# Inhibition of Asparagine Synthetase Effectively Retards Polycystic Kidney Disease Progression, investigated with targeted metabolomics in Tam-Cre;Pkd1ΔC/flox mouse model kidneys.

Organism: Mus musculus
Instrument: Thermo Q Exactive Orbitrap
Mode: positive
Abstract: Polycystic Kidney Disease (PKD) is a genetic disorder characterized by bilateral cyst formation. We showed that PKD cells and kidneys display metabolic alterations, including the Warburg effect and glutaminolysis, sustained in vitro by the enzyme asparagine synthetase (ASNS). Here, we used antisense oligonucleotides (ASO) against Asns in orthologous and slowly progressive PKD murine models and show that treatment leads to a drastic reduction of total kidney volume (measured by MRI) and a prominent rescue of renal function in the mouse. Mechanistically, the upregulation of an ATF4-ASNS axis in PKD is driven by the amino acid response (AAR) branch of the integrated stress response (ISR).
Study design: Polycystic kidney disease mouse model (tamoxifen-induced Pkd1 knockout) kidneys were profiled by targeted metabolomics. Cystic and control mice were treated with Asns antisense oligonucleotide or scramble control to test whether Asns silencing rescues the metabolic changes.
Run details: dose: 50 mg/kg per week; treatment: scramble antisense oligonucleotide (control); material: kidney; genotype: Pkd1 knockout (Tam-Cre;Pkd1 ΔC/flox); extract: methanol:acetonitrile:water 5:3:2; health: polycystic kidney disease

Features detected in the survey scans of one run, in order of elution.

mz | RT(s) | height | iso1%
405.824 | 236 | 1.3e5 | -
275.938 | 236 | 1.3e5 | -
305.899 | 237 | 1.5e6 | -
105.520 | 237 | 1.3e6 | -
183.021 | 237 | 8.9e5 | -
131.035 | 237 | 8.2e5 | -
285.894 | 237 | 7.8e5 | -
196.017 | 237 | 7.3e5 | -
125.536 | 237 | 6.0e5 | -
117.530 | 237 | 5.5e5 | -
96.515 | 237 | 4.3e5 | -
155.975 | 237 | 2.0e5 | -
158.003 | 237 | 1.1e6 | -
303.904 | 237 | 2.6e5 | -
96.961 | 237 | 2.6e5 | -
197.001 | 237 | 2.4e5 | -
170.985 | 237 | 1.6e5 | -
114.526 | 237 | 1.5e5 | -
200.996 | 237 | 1.1e6 | -
326.920 | 237 | 6.3e5 | -
166.991 | 237 | 3.7e5 | -
140.981 | 237 | 2.5e5 | -
172.991 | 237 | 2.0e5 | -
143.981 | 237 | 1.5e5 | -
318.792 | 237 | 1.3e5 | -
359.819 | 237 | 4.6e5 | -
143.959 | 237 | 4.0e5 | -
108.518 | 237 | 2.6e5 | -
113.029 | 237 | 2.3e5 | -
199.029 | 237 | 2.3e5 | -
118.017 | 237 | 2.3e5 | -
252.401 | 237 | 2.3e5 | -
132.978 | 237 | 2.2e5 | -
90.506 | 237 | 2.0e5 | -
119.517 | 237 | 1.9e5 | -
158.993 | 237 | 1.8e5 | -
277.905 | 237 | 1.6e5 | -
464.722 | 237 | 1.5e5 | -
137.964 | 237 | 1.5e5 | -
264.873 | 237 | 1.5e5 | -
364.798 | 237 | 1.2e5 | -
272.914 | 238 | 3.2e5 | -
247.943 | 238 | 2.6e5 | -
78.500 | 238 | 1.6e5 | -
226.966 | 238 | 1.6e5 | -
106.022 | 238 | 1.6e5 | -
283.263 | 238 | 1.2e5 | -
111.023 | 238 | 7.1e5 | -
287.633 | 238 | 5.0e5 | 41
154.994 | 238 | 3.4e5 | -
520.340 | 238 | 2.7e5 | -
193.989 | 238 | 2.5e5 | -
67.996 | 238 | 2.4e5 | -
456.168 | 238 | 2.0e5 | -
123.040 | 238 | 1.8e5 | -
114.961 | 238 | 1.6e5 | -
70.013 | 238 | 1.6e5 | -
235.960 | 238 | 1.4e5 | -
290.913 | 238 | 1.3e5 | -
126.031 | 238 | 1.2e5 | -
140.991 | 238 | 8.5e4 | -
107.020 | 238 | 6.5e5 | -
201.991 | 238 | 5.7e5 | -
181.996 | 238 | 5.4e5 | -
89.011 | 238 | 3.5e5 | -
72.937 | 238 | 3.1e5 | -
247.468 | 238 | 2.3e5 | -
305.998 | 238 | 2.1e5 | -
336.803 | 238 | 1.4e5 | -
123.964 | 238 | 1.3e5 | -
150.988 | 238 | 1.1e5 | -
165.994 | 238 | 1.1e5 | -
206.020 | 238 | 9.9e4 | -
115.964 | 238 | 1.4e6 | -
149.988 | 238 | 8.6e5 | -
193.504 | 238 | 1.8e5 | -
115.527 | 238 | 1.8e5 | -
69.495 | 238 | 1.7e5 | -
145.986 | 238 | 1.5e5 | -
420.545 | 238 | 1.4e5 | -
202.509 | 238 | 1.3e5 | -
98.014 | 239 | 1.1e6 | -
224.465 | 239 | 1.8e5 | -
156.994 | 239 | 1.3e5 | -
119.536 | 239 | 1.2e5 | -
138.480 | 239 | 8.2e5 | -
98.016 | 239 | 3.2e5 | -
171.149 | 239 | 3.0e5 | -
96.011 | 239 | 2.5e5 | -
138.980 | 239 | 2.5e5 | -
133.975 | 239 | 1.7e5 | -
563.555 | 239 | 1.1e5 | -
114.516 | 239 | 9.0e4 | -
441.189 | 239 | 1.4e5 | -
120.526 | 239 | 1.3e5 | -
94.547 | 239 | 8.5e4 | -
105.520 | 240 | 9.4e5 | -
163.991 | 240 | 3.4e5 | -
182.991 | 240 | 3.0e5 | -
94.546 | 240 | 2.3e5 | -
411.021 | 240 | 2.0e5 | -
145.990 | 240 | 1.1e5 | -
79.997 | 240 | 9.9e4 | -
149.988 | 240 | 6.9e5 | -
131.035 | 240 | 2.0e5 | -
137.483 | 240 | 1.4e5 | -
244.978 | 240 | 1.2e5 | -
116.524 | 240 | 1.6e6 | -
158.961 | 240 | 1.6e6 | -
354.932 | 240 | 1.5e5 | -
233.470 | 240 | 1.4e5 | -
143.997 | 240 | 1.4e5 | -
283.911 | 240 | 1.2e5 | -
307.900 | 240 | 7.4e4 | -
155.987 | 240 | 2.2e5 | -
78.999 | 240 | 1.6e5 | -
89.003 | 240 | 1.4e5 | -
170.985 | 240 | 1.1e5 | -
160.984 | 240 | 1.1e5 | -
113.029 | 241 | 2.1e5 | -
96.011 | 241 | 1.7e5 | -
106.520 | 241 | 1.4e5 | -
99.015 | 241 | 1.3e5 | -
261.465 | 241 | 7.9e4 | -
101.012 | 241 | 1.5e5 | -
91.009 | 241 | 1.5e5 | -
184.989 | 241 | 9.5e4 | -
174.957 | 241 | 7.0e4 | -
193.930 | 241 | 5.9e4 | -
153.959 | 241 | 5.8e4 | -
83.536 | 241 | 1.3e5 | -
101.071 | 241 | 9.4e4 | -
175.480 | 241 | 9.2e4 | -
129.524 | 241 | 7.3e4 | -
341.924 | 241 | 6.0e4 | -
153.998 | 241 | 5.8e4 | -
251.929 | 241 | 1.2e5 | -
102.128 | 241 | 9.3e4 | -
69.994 | 241 | 7.1e4 | -
78.500 | 242 | 1.4e5 | -
145.954 | 242 | 8.1e4 | -
200.989 | 242 | 6.6e4 | -
290.913 | 242 | 6.3e4 | -
154.986 | 242 | 1.2e5 | -
70.013 | 242 | 1.2e5 | -
114.526 | 242 | 8.0e4 | -
68.993 | 242 | 1.6e6 | -
177.004 | 242 | 7.2e4 | -
131.904 | 242 | 5.2e4 | -
238.462 | 243 | 1.1e5 | -
119.517 | 243 | 9.4e4 | -
160.984 | 243 | 8.8e4 | -
89.003 | 243 | 1.1e5 | -
253.216 | 243 | 5.9e4 | -
143.959 | 243 | 1.6e5 | -
269.138 | 243 | 8.7e4 | -
111.018 | 243 | 8.6e4 | -
123.964 | 243 | 8.2e4 | -
280.915 | 243 | 6.9e4 | -
115.979 | 243 | 6.8e4 | -
178.975 | 243 | 5.6e4 | -
162.076 | 243 | 5.2e4 | -
109.516 | 243 | 1.1e5 | -
96.011 | 243 | 9.8e4 | -
170.488 | 243 | 9.7e4 | -
224.992 | 243 | 8.4e4 | -
93.004 | 243 | 5.9e4 | -
135.970 | 243 | 5.6e4 | -
155.967 | 243 | 5.1e4 | -
108.518 | 244 | 1.4e5 | -
191.962 | 244 | 6.9e4 | -
77.999 | 244 | 1.6e6 | -
404.816 | 244 | 1.2e5 | -
113.519 | 244 | 8.7e4 | -
144.982 | 244 | 1.3e6 | -
118.030 | 244 | 6.3e4 | -
168.484 | 244 | 1.5e5 | -
114.022 | 244 | 1.1e5 | -
189.980 | 244 | 6.4e4 | -
173.030 | 244 | 6.0e4 | -
128.904 | 244 | 5.7e4 | -
131.534 | 245 | 7.2e5 | -
149.988 | 245 | 2.6e5 | -
96.515 | 245 | 1.2e5 | -
331.915 | 245 | 9.2e4 | -
306.892 | 245 | 6.5e4 | -
120.025 | 245 | 6.3e4 | -
90.510 | 245 | 6.2e4 | -
261.465 | 245 | 6.5e4 | -
143.082 | 245 | 5.9e4 | -
74.096 | 245 | 3.6e5 | -
143.959 | 245 | 1.4e5 | -
155.987 | 245 | 1.1e5 | -
301.474 | 245 | 8.6e4 | -
226.954 | 245 | 7.8e4 | -
238.462 | 245 | 6.3e4 | -
147.970 | 245 | 3.0e5 | -
154.993 | 245 | 2.6e5 | -
131.035 | 245 | 1.7e5 | -
99.015 | 245 | 9.3e4 | -
